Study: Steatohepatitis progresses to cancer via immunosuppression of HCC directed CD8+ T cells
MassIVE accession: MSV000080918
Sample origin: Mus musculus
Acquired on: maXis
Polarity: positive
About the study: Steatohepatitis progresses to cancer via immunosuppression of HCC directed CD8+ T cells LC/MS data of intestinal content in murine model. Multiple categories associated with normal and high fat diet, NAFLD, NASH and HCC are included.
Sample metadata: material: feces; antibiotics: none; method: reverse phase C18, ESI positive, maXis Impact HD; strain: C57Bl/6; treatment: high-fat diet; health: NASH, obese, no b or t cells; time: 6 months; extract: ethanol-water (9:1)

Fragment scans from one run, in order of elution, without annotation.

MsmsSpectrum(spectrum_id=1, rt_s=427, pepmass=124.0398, masses=[123.0557, 123.0944, 124.0397, 124.0879], heights=[15, 1, 100, 20])

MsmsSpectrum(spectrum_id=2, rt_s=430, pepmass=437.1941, masses=[93.0719, 97.0878, 109.1058, 135.1178, 211.1027, 212.0600, 213.1510, 225.2200, 263.2188, 297.7050, 299.2581, 300.2582, 302.2768, 324.8587, 328.1003, 339.2222, 383.3307, 394.3021, 422.2704, 435.1790, 435.2721, 437.1912], heights=[7, 6, 5, 6, 5, 5, 6, 6, 7, 6, 53, 5, 6, 8, 5, 10, 14, 5, 12, 5, 5, 100])

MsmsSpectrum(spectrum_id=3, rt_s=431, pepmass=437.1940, masses=[106.0661, 133.0838, 159.0822, 193.1667, 201.1629, 214.1313, 271.1647, 275.2043, 299.2016, 299.2574, 303.1184, 355.1888, 362.2738, 383.3292, 389.1791, 399.2798, 401.3404, 419.2364, 422.2682, 435.1805, 435.2573, 437.1919], heights=[5, 5, 5, 6, 5, 6, 7, 5, 5, 5, 10, 6, 6, 14, 8, 5, 6, 5, 11, 6, 6, 100])

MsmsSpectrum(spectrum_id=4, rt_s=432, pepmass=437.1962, masses=[109.0991, 126.0229, 139.1096, 203.1139, 211.1150, 223.1581, 254.2077, 299.1912, 299.2591, 303.1225, 339.2065, 378.2475, 383.3075, 383.3381, 384.3337, 401.3047, 401.3529, 402.3474, 403.3141, 419.3732, 435.2107, 437.1962], heights=[7, 7, 8, 7, 9, 8, 10, 8, 19, 11, 9, 7, 14, 22, 10, 10, 13, 13, 10, 11, 7, 100])

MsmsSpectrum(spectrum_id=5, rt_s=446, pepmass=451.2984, masses=[76.0198, 81.0698, 95.0834, 107.0832, 110.1071, 116.0170, 133.1038, 135.1172, 148.0647, 150.9420, 162.0216, 175.1519, 179.0508, 180.0506, 189.0623, 251.2089, 286.1959, 313.2759, 415.8384, 449.1869, 449.3257, 451.2986], heights=[11, 18, 22, 5, 5, 6, 9, 6, 5, 6, 24, 7, 100, 10, 5, 6, 8, 32, 8, 6, 8, 30])

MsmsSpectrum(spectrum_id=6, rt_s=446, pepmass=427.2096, masses=[86.0932, 110.1058, 133.1011, 147.1213, 175.1525, 195.1186, 198.0024, 211.1505, 221.2005, 235.1056, 235.1688, 297.1354, 300.2805, 319.8824, 351.2419, 353.2518, 371.2587, 375.1976, 388.1404, 391.2549, 411.2917, 427.2132], heights=[7, 6, 7, 10, 7, 7, 7, 12, 9, 8, 10, 9, 7, 7, 7, 10, 7, 8, 10, 8, 27, 100])

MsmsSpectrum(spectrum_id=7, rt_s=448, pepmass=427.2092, masses=[81.0715, 97.0487, 99.1239, 109.1008, 149.0985, 185.0938, 195.1236, 197.1315, 231.0883, 241.1273, 278.2247, 296.9405, 312.2430, 331.2232, 353.2463, 387.4418, 390.1764, 391.3293, 425.2572, 425.2863, 425.3661, 427.2122], heights=[14, 11, 10, 11, 23, 12, 18, 15, 13, 16, 11, 15, 11, 14, 14, 11, 11, 11, 11, 15, 14, 100])

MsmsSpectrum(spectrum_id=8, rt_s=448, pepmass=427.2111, masses=[135.0033, 142.0789, 149.0977, 161.1319, 166.0564, 173.0990, 211.1133, 228.1485, 258.0432, 264.1205, 289.1789, 349.2517, 353.2497, 365.2401, 365.2765, 380.6925, 391.1434, 411.2901, 412.3029, 425.3399, 425.3869, 427.2120], heights=[14, 17, 22, 22, 14, 14, 28, 14, 15, 15, 18, 15, 15, 15, 18, 16, 22, 29, 23, 17, 18, 100])

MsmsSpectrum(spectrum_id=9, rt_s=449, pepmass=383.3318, masses=[81.0690, 133.1044, 134.1083, 145.1019, 157.1008, 160.0874, 161.1417, 169.1100, 173.1383, 184.1274, 199.1500, 201.1635, 211.1510, 250.9115, 255.2128, 259.9870, 266.9656, 331.2418, 340.1737, 354.2011, 381.2512, 383.3363], heights=[13, 15, 16, 36, 30, 14, 15, 14, 17, 18, 21, 15, 15, 14, 22, 16, 14, 16, 22, 21, 21, 100])

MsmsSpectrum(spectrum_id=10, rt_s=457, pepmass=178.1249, masses=[119.0496, 132.0081, 135.9267, 149.0154, 178.1251], heights=[9, 7, 10, 7, 100])

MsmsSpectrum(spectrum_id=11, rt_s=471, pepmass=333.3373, masses=[119.0860, 120.0914, 212.2397, 213.2420, 313.2580, 333.3343], heights=[100, 11, 23, 5, 8, 38])

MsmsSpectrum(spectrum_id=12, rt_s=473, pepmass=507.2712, masses=[104.1080, 124.0908, 126.1034, 136.9350, 184.0761, 195.0055, 197.0935, 221.1534, 232.0563, 241.0988, 289.1927, 313.2732, 391.3204, 447.2621, 463.1474, 489.2814, 489.3687, 504.4143, 505.3029, 505.3400, 505.3934, 507.2787], heights=[20, 17, 11, 13, 21, 15, 12, 13, 15, 19, 11, 58, 11, 14, 13, 15, 13, 16, 16, 29, 16, 100])

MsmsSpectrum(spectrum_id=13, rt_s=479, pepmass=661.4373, masses=[229.1570, 230.1586, 339.2945, 389.1837, 661.4321], heights=[100, 16, 5, 6, 34])

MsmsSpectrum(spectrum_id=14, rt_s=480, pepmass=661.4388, masses=[229.1563, 230.1610, 339.2845, 661.4424], heights=[100, 10, 5, 31])

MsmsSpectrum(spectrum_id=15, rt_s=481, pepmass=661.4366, masses=[229.1563, 230.1385, 230.1632, 389.1893, 441.7405, 661.4354], heights=[100, 4, 11, 9, 4, 48])

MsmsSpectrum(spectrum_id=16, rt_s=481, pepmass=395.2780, masses=[86.0960, 95.0845, 104.1102, 105.0711, 121.1037, 149.1338, 165.8025, 173.1341, 235.1763, 245.0676, 268.0931, 273.2285, 307.6968, 335.1662, 337.2159, 337.3290, 363.7684, 373.0998, 375.1852, 375.2898, 389.2325, 395.2822], heights=[5, 8, 4, 4, 4, 7, 6, 5, 5, 4, 7, 5, 5, 6, 7, 5, 5, 6, 4, 6, 5, 100])

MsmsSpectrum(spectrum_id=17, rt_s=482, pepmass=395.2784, masses=[81.0677, 97.0979, 107.0874, 121.1032, 146.1052, 162.1347, 173.1302, 182.0882, 195.1382, 198.1361, 202.1644, 215.1918, 247.1256, 261.2045, 273.1928, 322.1683, 324.2691, 354.2650, 375.2993, 375.3238, 377.3190, 395.2779], heights=[4, 6, 5, 4, 4, 4, 4, 6, 4, 4, 4, 5, 5, 4, 7, 6, 6, 5, 7, 6, 7, 100])

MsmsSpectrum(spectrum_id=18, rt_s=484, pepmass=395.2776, masses=[81.0683, 133.1025, 135.1165, 141.0943, 157.1268, 163.1438, 175.1496, 177.0957, 189.2222, 190.1859, 222.2448, 269.1973, 293.1748, 299.1641, 318.1656, 353.1745, 361.3043, 364.3068, 369.1527, 374.2313, 387.2400, 395.2754], heights=[7, 13, 9, 10, 7, 7, 8, 7, 9, 7, 7, 7, 8, 7, 10, 8, 7, 10, 8, 7, 11, 100])

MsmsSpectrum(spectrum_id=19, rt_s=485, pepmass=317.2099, masses=[96.0722, 149.0612, 151.0455, 176.0927, 196.0965, 198.0001, 228.1305, 236.0539, 242.0568, 263.2386, 265.2493, 271.1507, 272.0914, 273.2302, 276.1463, 279.3311, 315.3073, 317.2128], heights=[9, 14, 9, 14, 12, 9, 16, 13, 12, 9, 9, 9, 14, 20, 7, 5, 6, 100])

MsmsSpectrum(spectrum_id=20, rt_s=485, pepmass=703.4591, masses=[115.0857, 119.0907, 137.0501, 184.0759, 199.1190, 233.0990, 234.0992, 240.1593, 273.1125, 303.0072, 432.1942, 434.2337, 439.7445, 448.1998, 465.2021, 481.7309, 494.2010, 505.3437, 526.1599, 581.1337, 632.8501, 703.4601], heights=[6, 4, 4, 15, 22, 19, 4, 4, 4, 5, 4, 4, 4, 4, 4, 4, 4, 7, 5, 4, 4, 100])

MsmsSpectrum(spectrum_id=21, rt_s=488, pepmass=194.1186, masses=[82.0249, 123.0769, 135.0461, 136.0484, 164.9849, 175.1107, 177.0073, 177.1204], heights=[37, 19, 100, 84, 43, 40, 44, 16])

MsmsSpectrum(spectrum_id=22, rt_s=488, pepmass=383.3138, masses=[107.0681, 132.0161, 157.0637, 176.1553, 202.9962, 215.1808, 225.1619, 231.1753, 263.1487, 294.2767, 303.0339, 305.1904, 315.0034, 321.2038, 328.0511, 331.2159, 332.1993, 336.3347, 361.0016, 363.3193, 381.3263, 383.3174], heights=[10, 9, 9, 15, 8, 8, 8, 9, 9, 10, 8, 13, 11, 12, 10, 9, 8, 15, 8, 14, 14, 100])

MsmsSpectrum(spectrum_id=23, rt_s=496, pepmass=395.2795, masses=[109.0527, 151.0741, 163.0209, 168.0992, 173.1304, 219.1742, 245.2005, 257.1195, 274.0963, 275.2320, 285.1713, 290.9590, 313.1754, 319.1868, 340.2231, 349.2811, 368.8913, 371.4139, 379.3341, 393.3414, 393.7198, 395.2781], heights=[5, 5, 5, 6, 5, 5, 6, 5, 6, 5, 5, 5, 5, 6, 7, 5, 6, 5, 5, 6, 7, 100])

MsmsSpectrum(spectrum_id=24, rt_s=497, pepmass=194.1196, masses=[107.0706, 127.0875, 130.9984, 135.0462, 137.0284, 172.9832, 178.1519, 185.1023, 188.9634, 194.1200], heights=[6, 6, 3, 17, 4, 3, 5, 6, 7, 100])

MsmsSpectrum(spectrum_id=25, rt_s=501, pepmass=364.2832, masses=[119.0873, 122.0873, 131.0874, 149.1093, 150.1199, 157.0224, 164.9783, 179.1359, 219.1165, 244.1382, 249.0600, 262.1489, 307.1806, 314.1518, 317.1604, 329.0608, 345.3230, 346.3323, 347.3357, 358.2337, 362.2485, 364.2883], heights=[8, 11, 7, 43, 8, 11, 7, 8, 8, 9, 11, 7, 9, 16, 8, 8, 37, 11, 8, 7, 9, 100])

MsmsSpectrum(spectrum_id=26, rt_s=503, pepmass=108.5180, masses=[87.0044, 91.0082, 95.0081, 96.0087], heights=[59, 91, 100, 91])

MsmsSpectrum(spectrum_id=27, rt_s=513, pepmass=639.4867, masses=[321.2105, 322.2165, 339.2229, 340.2273, 357.2333, 358.2381, 375.2440, 376.2463, 639.4903], heights=[16, 5, 94, 10, 81, 16, 31, 5, 100])

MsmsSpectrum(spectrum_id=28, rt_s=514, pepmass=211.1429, masses=[85.1009, 93.0708, 107.0703, 112.1005, 125.0983, 132.0667, 141.0593, 185.0496, 186.1333, 189.0502, 195.0735, 195.1836, 197.1334, 198.1396, 204.0684, 206.1414, 209.0847], heights=[100, 43, 44, 40, 29, 44, 29, 43, 41, 48, 36, 45, 35, 32, 61, 65, 36])

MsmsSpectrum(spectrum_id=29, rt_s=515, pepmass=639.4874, masses=[321.2117, 339.2225, 340.2262, 341.2246, 357.2326, 358.2372, 375.2438, 376.2383, 639.4892], heights=[17, 60, 11, 3, 82, 15, 28, 5, 100])

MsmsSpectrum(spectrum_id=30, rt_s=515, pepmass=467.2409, masses=[83.0846, 97.0630, 107.0716, 116.0761, 135.0807, 202.1310, 259.9686, 283.1712, 294.3152, 323.2560, 327.3256, 331.6775, 355.1676, 367.3341, 407.2935, 425.3064, 426.3076, 429.3219, 431.3549, 450.3374, 465.0635, 467.2412], heights=[4, 6, 4, 5, 6, 4, 6, 4, 8, 8, 4, 6, 5, 4, 5, 7, 5, 7, 6, 4, 4, 100])
